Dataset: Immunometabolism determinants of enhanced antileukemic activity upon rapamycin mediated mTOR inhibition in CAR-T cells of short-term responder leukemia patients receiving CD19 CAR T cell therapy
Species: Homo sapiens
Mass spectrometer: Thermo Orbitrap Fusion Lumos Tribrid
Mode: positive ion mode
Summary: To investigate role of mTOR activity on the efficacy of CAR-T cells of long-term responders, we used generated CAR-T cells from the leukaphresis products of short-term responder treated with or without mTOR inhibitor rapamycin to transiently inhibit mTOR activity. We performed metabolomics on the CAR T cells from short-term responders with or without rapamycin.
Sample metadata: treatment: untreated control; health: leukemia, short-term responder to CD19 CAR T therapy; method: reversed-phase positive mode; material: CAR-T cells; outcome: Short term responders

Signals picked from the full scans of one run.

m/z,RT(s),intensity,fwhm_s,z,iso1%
197.1535,941,5.5e5,7,-,-
497.2356,941,5.2e5,6,-,-
434.2750,942,1.5e6,71,-,-
439.3788,942,1.4e6,12,-,-
1002.2852,942,1.2e6,26,-,-
346.1860,942,1.0e6,36,-,-
391.3419,942,1.0e6,7,-,-
484.4361,942,8.9e5,16,-,-
451.3783,942,7.1e5,2,-,-
552.3378,942,6.5e5,5,-,-
311.2219,942,6.4e5,30,-,-
516.3170,942,5.1e5,5,-,-
466.3011,942,1.5e6,41,-,-
353.2334,942,1.0e6,106,-,-
461.3606,942,9.8e5,15,-,-
392.3735,942,6.5e5,4,-,-
388.2331,943,1.3e6,55,-,-
239.1490,943,9.3e5,19,-,-
140.9957,943,8.0e5,63,-,-
470.2594,943,5.8e5,17,-,-
364.3421,944,1.5e6,6,-,-
456.4048,944,1.2e6,16,-,-
429.0887,944,1.0e6,8,-,-
122.0909,944,9.4e5,9,-,-
512.3063,944,7.6e5,15,-,-
342.3001,944,5.8e5,5,-,-
420.2232,944,5.0e5,5,-,-
225.0607,945,8.6e5,3,-,-
299.0619,945,2.0e6,5,-,-
297.0827,945,1.8e6,5,-,-
374.2173,945,1.6e6,64,-,-
102.1277,945,1.5e6,96,-,-
224.0633,945,1.3e6,3,-,-
503.1075,945,1.2e6,4,-,-
446.1205,945,1.2e6,5,-,-
281.0509,945,1.1e6,5,-,-
322.0778,945,1.0e6,5,-,-
308.0259,945,1.0e6,4,-,-
409.2593,945,8.7e5,110,-,-
447.1176,945,7.7e5,2,-,-
465.3937,945,7.3e5,10,-,-
504.1079,945,7.1e5,2,-,-
376.2694,945,7.1e5,18,-,-
400.2331,945,5.6e5,7,-,-
423.2759,945,5.5e5,8,-,-
192.1020,945,5.4e5,23,-,-
203.2198,945,5.1e5,6,-,-
478.3011,946,1.5e6,46,-,-
382.2436,946,1.2e6,85,-,-
290.1965,946,1.1e6,66,-,-
424.2545,946,9.3e5,71,-,-
373.0806,946,8.8e5,3,-,-
554.4778,946,8.4e5,13,-,-
852.2385,947,1.1e6,13,1,75
446.3113,947,6.7e5,34,-,-
423.1990,947,5.8e5,3,-,-
165.1134,947,8.6e5,16,-,-
374.2901,947,6.7e5,31,-,-
809.5855,947,6.2e5,6,-,-
498.4151,947,5.2e5,13,-,-
239.1279,948,1.3e6,63,-,-
478.2647,948,7.4e5,8,-,-
283.1904,948,7.2e5,35,-,-
197.1172,948,1.2e6,100,-,-
215.1277,948,8.9e5,70,-,-
250.1439,948,6.0e5,9,-,-
149.1325,948,5.9e5,23,-,-
430.3163,948,5.4e5,3,-,-
445.2412,948,5.0e5,6,-,-
136.1121,949,1.7e6,93,-,-
347.2255,949,6.6e5,20,-,-
422.2751,949,1.5e6,53,-,-
648.4262,949,1.4e6,10,-,-
319.1944,949,9.2e5,8,-,-
442.3891,949,9.1e5,10,-,-
550.3224,949,7.0e5,36,-,-
151.0753,949,6.7e5,11,-,-
243.1227,949,6.6e5,16,-,-
372.2017,949,6.1e5,3,-,-
481.4257,949,5.6e5,6,-,-
343.2114,949,5.4e5,6,-,-
392.2644,950,2.1e6,59,-,-
378.2122,950,2.0e6,93,1,24
408.2230,950,1.1e6,129,-,-
260.1493,950,1.1e6,102,-,-
281.1747,950,1.1e6,66,-,-
703.2144,950,7.1e5,17,-,-
289.1648,950,7.0e5,53,-,-
407.3518,950,6.4e5,6,-,-
726.4857,950,6.1e5,5,-,-
515.2462,950,5.3e5,10,-,-
229.1436,950,4.9e5,5,-,-
300.1808,951,1.2e6,64,-,-
506.3323,951,7.5e5,51,-,-
492.3163,951,5.6e5,5,-,-
265.2163,951,5.4e5,6,-,-
153.0546,951,5.3e5,14,-,-
607.3906,951,4.4e5,5,-,-
406.2438,951,1.9e6,59,-,-
448.2543,951,1.4e6,74,-,-
393.3731,951,1.1e6,6,-,-
432.2957,951,1.1e6,39,-,-
262.1650,951,9.2e5,58,-,-
534.3274,951,8.5e5,62,-,-
508.3115,951,8.2e5,60,-,-
399.2377,951,7.8e5,10,-,-
783.5727,951,7.6e5,7,-,-
327.2167,951,7.4e5,12,-,-
474.2699,951,7.2e5,17,-,-
437.2556,951,6.2e5,29,-,-
335.2223,951,6.0e5,6,-,-
756.5545,951,5.8e5,4,-,-
313.2375,951,5.2e5,5,-,-
191.1431,951,5.0e5,5,-,-
330.2276,952,1.4e6,67,-,-
476.2856,952,1.3e6,76,-,-
351.3259,952,7.1e5,9,-,-
433.3664,952,6.7e5,10,-,-
248.1701,952,6.3e5,6,-,-
411.2764,952,6.1e5,4,-,-
284.1857,952,6.0e5,22,-,-
522.2914,952,5.8e5,7,-,-
151.1480,952,4.8e5,2,-,-
167.0702,952,4.6e5,7,-,-
360.2017,953,1.4e6,94,-,-
376.2694,953,6.8e5,16,-,-
169.1223,953,6.2e5,7,-,-
111.5219,953,6.1e5,6,-,-
221.1174,953,5.3e5,6,-,-
784.5852,953,4.9e5,4,-,-
342.3002,953,4.9e5,7,-,-
374.2537,953,1.7e6,53,-,-
332.2432,953,8.5e5,60,-,-
166.0862,953,7.9e5,28,-,-
137.1324,953,6.3e5,9,-,-
226.1803,953,6.2e5,8,-,-
400.2695,953,5.7e5,8,-,-
524.3067,953,5.6e5,12,-,-
552.3377,953,4.9e5,14,-,-
185.1172,953,4.7e5,5,-,-
250.1438,953,3.9e5,3,-,-
267.1591,954,2.1e6,133,-,-
444.4049,954,1.1e6,15,-,-
464.2489,954,7.3e5,3,-,-
405.2674,954,7.0e5,13,-,-
272.1857,954,5.6e5,16,-,-
121.0886,955,1.8e6,103,-,-
237.1487,955,1.5e6,115,-,-
278.1598,955,1.1e6,87,-,-
365.2346,955,1.0e6,70,-,-
171.1492,955,6.7e5,21,-,-
456.4046,955,5.4e5,4,-,-
200.2373,955,5.3e5,7,-,-
428.3372,955,5.2e5,7,-,-
488.2860,955,4.7e5,3,-,-
348.2017,955,2.0e6,108,-,-
344.2067,955,1.2e6,47,-,-
366.2486,955,1.2e6,39,-,-
391.3571,955,8.6e5,20,-,-
356.2067,955,5.9e5,4,-,-
451.2714,955,5.6e5,4,-,-
427.2699,955,5.6e5,14,-,-
340.3573,955,5.5e5,6,-,-
512.4319,955,5.0e5,7,-,-
416.3006,955,4.9e5,4,-,-
451.3781,955,4.2e5,3,-,-
454.4256,956,1.1e6,7,-,-
314.1964,956,9.6e5,45,-,-
328.2119,956,8.5e5,25,-,-
446.2389,956,6.7e5,16,-,-
444.2593,956,5.3e5,5,-,-
165.1274,956,4.7e5,4,-,-
426.3945,956,2.0e6,9,-,-
122.0996,956,1.6e6,4,-,-
372.2380,956,9.6e5,53,-,-
498.4518,956,9.4e5,17,-,-
362.2538,956,6.4e5,42,-,-
151.1481,956,4.5e5,5,-,-
504.3207,957,1.0e6,5,-,-
477.4669,957,6.3e5,10,-,-
354.2850,957,5.5e5,20,-,-
705.1935,957,1.9e6,4,-,-
706.1918,957,1.6e6,4,-,-
952.3002,957,1.1e6,11,1,80
127.0753,957,8.9e5,72,-,-
475.3764,957,8.1e5,5,-,-
315.1802,957,7.9e5,24,-,-
358.2587,957,7.6e5,20,-,-
732.2241,957,6.3e5,4,-,-
299.0622,957,5.6e5,9,-,-
372.2013,957,5.3e5,4,-,-
508.2755,957,4.6e5,4,-,-
450.2699,958,1.5e6,102,-,-
390.2124,958,1.3e6,25,-,-
406.2802,958,9.7e5,59,-,-
205.1223,958,7.3e5,42,-,-
169.1223,958,7.2e5,24,-,-
285.1319,958,6.9e5,8,-,-
191.1067,958,6.4e5,32,-,-
379.2112,958,6.3e5,12,-,-
